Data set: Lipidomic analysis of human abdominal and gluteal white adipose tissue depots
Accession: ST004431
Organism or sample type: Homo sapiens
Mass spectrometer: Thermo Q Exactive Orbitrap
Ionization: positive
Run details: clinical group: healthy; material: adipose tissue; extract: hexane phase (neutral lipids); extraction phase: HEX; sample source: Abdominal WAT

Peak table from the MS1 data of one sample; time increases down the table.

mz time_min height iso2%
600.508 19.78 1.6e6 -
873.607 19.78 1.5e6 -
551.505 19.78 8.6e5 -
842.666 19.82 8.5e5 -
508.386 19.87 6.6e5 -
880.737 19.91 1.7e6 -
923.886 19.91 1.6e6 -
482.406 19.91 5.6e5 -
596.439 19.91 5.3e5 -
261.221 19.91 3.5e5 -
916.794 19.95 1.1e6 -
284.332 19.95 4.1e5 -
835.678 20.00 1.4e6 -
855.687 20.00 1.2e6 -
818.727 20.00 8.8e5 -
788.684 20.00 6.2e5 -
474.307 20.00 4.7e5 -
920.713 20.04 9.3e5 -
868.691 20.04 6.1e5 -
311.222 20.04 2.7e5 -
561.489 20.08 1.5e6 -
279.233 20.08 4.3e5 -
371.316 20.08 3.7e5 -
933.715 20.13 1.2e6 -
535.473 20.13 1.2e6 -
509.458 20.13 1.1e6 -
778.731 20.13 9.9e5 -
829.668 20.13 8.8e5 -
917.756 20.13 8.1e5 -
602.524 20.13 8.1e5 -
752.715 20.13 7.2e5 -
804.743 20.13 7.0e5 -
892.792 20.13 6.2e5 -
964.832 20.13 5.0e5 -
279.160 20.13 4.7e5 -
392.288 20.13 4.5e5 -
355.285 20.13 3.0e5 -
997.743 20.17 1.4e6 -
640.465 20.17 5.3e5 -
589.521 20.17 4.7e5 -
269.212 20.17 3.9e5 -
906.792 20.21 1.1e6 -
251.186 20.21 7.9e5 -
516.427 20.21 7.6e5 -
295.228 20.21 5.7e5 -
907.704 20.21 5.6e5 -
297.243 20.21 3.1e5 -
787.679 20.26 1.1e6 -
488.396 20.26 4.4e5 -
940.826 20.39 1.2e6 -
339.290 20.39 4.2e5 -
831.741 20.52 1.6e6 -
873.951 20.65 1.1e6 -
874.598 20.74 1.6e6 -
843.688 20.74 8.7e5 -
521.458 20.78 4.8e5 -
547.474 20.83 7.0e5 -
869.702 20.87 1.7e6 -
804.747 20.87 1.4e6 -
263.238 20.87 6.7e5 -
922.733 20.87 6.4e5 -
830.761 20.91 1.3e6 -
900.682 20.91 1.3e6 -
312.363 20.91 5.8e5 -
495.442 20.96 6.8e5 -
295.227 20.96 5.9e5 -
921.727 21.00 9.1e5 -
792.707 21.00 4.9e5 -
589.520 21.04 1.8e6 -
864.880 21.04 1.4e6 -
976.834 21.04 1.3e6 -
418.244 21.04 1.1e6 -
955.773 21.04 1.0e6 -
856.739 21.04 8.8e5 -
935.730 21.09 1.5e6 -
1004.863 21.09 8.4e5 -
956.850 21.09 8.1e5 -
313.274 21.09 6.4e5 -
438.380 21.09 5.5e5 -
361.223 21.13 1.5e6 -
919.772 21.13 1.4e6 -
794.724 21.13 1.0e6 -
947.737 21.13 8.4e5 -
535.510 21.13 7.0e5 -
516.427 21.13 6.9e5 -
251.186 21.13 6.6e5 -
279.232 21.13 6.1e5 -
552.412 21.13 5.5e5 -
612.558 21.13 5.4e5 -
482.406 21.13 4.7e5 -
267.196 21.13 4.3e5 -
526.433 21.13 3.4e5 -
391.285 21.17 1.6e6 -
909.724 21.17 1.5e6 -
961.745 21.17 6.3e5 -
640.464 21.17 6.2e5 -
663.456 21.17 6.1e5 -
424.364 21.17 4.6e5 -
579.528 21.17 4.4e5 -
378.250 21.17 4.3e5 -
610.542 21.17 3.8e5 -
957.788 21.22 1.4e6 -
858.704 21.22 1.0e6 -
591.536 21.22 9.0e5 -
452.323 21.22 7.1e5 -
468.392 21.22 3.8e5 -
684.491 21.22 3.7e5 -
508.386 21.31 7.1e5 -
603.452 21.35 9.2e5 -
877.120 21.61 1.5e6 -
856.782 21.61 6.7e5 -
847.760 21.66 1.1e6 -
902.962 21.74 1.1e6 -
849.997 21.79 8.1e5 -
339.290 21.79 7.4e5 -
924.747 21.87 6.7e5 -
878.720 21.92 1.7e6 -
933.788 21.96 1.1e6 -
313.274 21.96 9.1e5 -
936.838 21.96 5.3e5 -
580.539 22.00 1.2e6 -
949.746 22.00 7.7e5 50
899.738 22.00 5.6e5 -
825.841 22.05 1.7e6 -
845.701 22.05 1.7e6 -
978.850 22.05 1.5e6 -
940.833 22.05 1.4e6 -
596.438 22.05 5.1e5 -
867.745 22.09 1.1e6 -
1006.882 22.09 7.9e5 -
817.766 22.09 6.4e5 -
617.551 22.09 5.0e5 -
420.333 22.09 2.7e5 -
959.806 22.13 1.3e6 -
589.521 22.13 4.7e5 -
840.756 22.13 4.3e5 -
371.316 22.13 4.0e5 -
963.760 22.18 1.5e6 -
846.756 22.18 1.5e6 -
968.863 22.18 1.0e6 -
796.741 22.18 8.9e5 -
972.858 22.18 7.6e5 -
795.727 22.18 5.8e5 -
468.390 22.18 4.4e5 -
279.160 22.18 4.2e5 -
628.554 22.18 3.9e5 -
305.304 22.18 3.7e5 -
286.238 22.18 3.6e5 -
843.781 22.18 3.6e5 -
361.223 22.22 1.5e6 -
813.733 22.22 1.4e6 -
820.740 22.22 1.1e6 -
535.510 22.22 1.0e6 -
791.752 22.22 9.4e5 -
509.494 22.22 8.3e5 -
537.489 22.22 6.4e5 -
966.849 22.22 4.1e5 -
570.458 22.22 3.8e5 -
369.126 22.22 2.5e5 -
663.455 22.26 5.7e5 -
561.526 22.26 5.0e5 -
313.144 22.26 4.4e5 -
584.526 22.26 4.0e5 -
403.234 22.26 3.6e5 -
646.382 22.26 3.4e5 -
544.458 22.26 3.2e5 -
251.048 22.26 2.6e5 -
885.729 22.31 1.4e6 -
937.746 22.31 9.8e5 -
872.809 22.31 9.2e5 -
563.505 22.31 8.1e5 -
794.725 22.31 7.0e5 -
482.406 22.31 6.6e5 -
684.491 22.31 4.3e5 -
419.248 22.31 3.2e5 -
259.154 22.31 2.0e5 -
971.887 22.35 1.1e6 -
865.876 22.35 1.0e6 -
899.789 22.35 6.5e5 -
329.006 22.35 3.0e5 -
424.364 22.35 2.9e5 -
820.777 22.40 1.4e6 -
537.525 22.40 1.2e6 -
822.792 22.40 9.8e5 -
327.079 22.40 3.6e5 -
355.285 22.40 3.4e5 -
970.883 22.44 1.0e6 -
516.427 22.44 7.9e5 -
392.288 22.44 7.0e5 -
508.386 22.44 6.3e5 -
267.196 22.44 4.6e5 -
327.382 22.44 2.8e5 -
848.807 22.48 1.2e6 -
610.542 22.48 5.4e5 -
279.233 22.48 4.1e5 -
396.368 22.48 3.9e5 -
1008.893 22.53 9.2e5 -
976.887 22.61 8.4e5 -
464.359 22.61 4.0e5 -
927.767 22.66 1.1e6 -
